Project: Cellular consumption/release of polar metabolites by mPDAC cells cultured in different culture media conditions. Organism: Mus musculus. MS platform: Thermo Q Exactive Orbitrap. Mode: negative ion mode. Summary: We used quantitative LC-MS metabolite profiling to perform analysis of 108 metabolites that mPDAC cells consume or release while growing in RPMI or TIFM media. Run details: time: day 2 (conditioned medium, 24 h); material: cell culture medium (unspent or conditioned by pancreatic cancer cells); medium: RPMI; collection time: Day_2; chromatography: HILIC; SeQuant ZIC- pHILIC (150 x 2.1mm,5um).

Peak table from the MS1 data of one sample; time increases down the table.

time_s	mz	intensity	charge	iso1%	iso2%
527	173.083	4.8e4	-	-	-
527	320.898	3.8e4	-	-	-
527	358.883	3.5e4	-	-	-
527	133.925	2.2e4	-	-	-
527	87.046	2.1e4	-	-	-
528	313.933	1.2e5	-	-	-
528	260.982	1.2e5	-	-	-
528	122.969	7.6e4	-	-	-
528	212.053	6.8e4	-	-	-
528	162.962	5.0e4	-	-	-
528	187.093	4.3e4	-	-	-
528	169.851	4.1e4	-	-	-
528	156.945	3.4e4	-	-	-
528	167.853	3.1e4	-	-	-
528	115.041	2.9e4	-	-	-
528	157.052	2.8e4	-	-	-
528	77.970	2.2e4	-	-	-
529	258.984	1.2e5	-	-	-
529	167.022	7.3e4	-	-	-
529	216.020	5.8e4	-	-	-
529	199.956	2.6e4	-	-	-
529	167.059	2.2e4	-	-	-
529	275.938	2.1e4	-	-	-
530	236.006	2.0e5	-	-	-
530	238.004	1.9e5	-	-	-
530	188.941	1.0e5	-	-	-
530	228.934	7.2e4	-	-	-
530	178.817	5.5e4	-	-	-
530	184.970	4.6e4	-	-	-
530	159.500	3.9e4	-	-	-
530	134.974	3.3e4	-	-	-
530	398.876	2.7e4	-	-	-
530	269.018	2.1e4	-	-	-
531	94.985	9.7e4	-	-	-
531	314.851	6.3e4	-	-	-
531	94.972	4.2e4	-	-	-
531	94.989	3.6e4	-	-	-
531	424.002	3.2e4	-	-	-
531	127.898	2.6e4	-	-	-
531	337.901	2.4e4	-	-	-
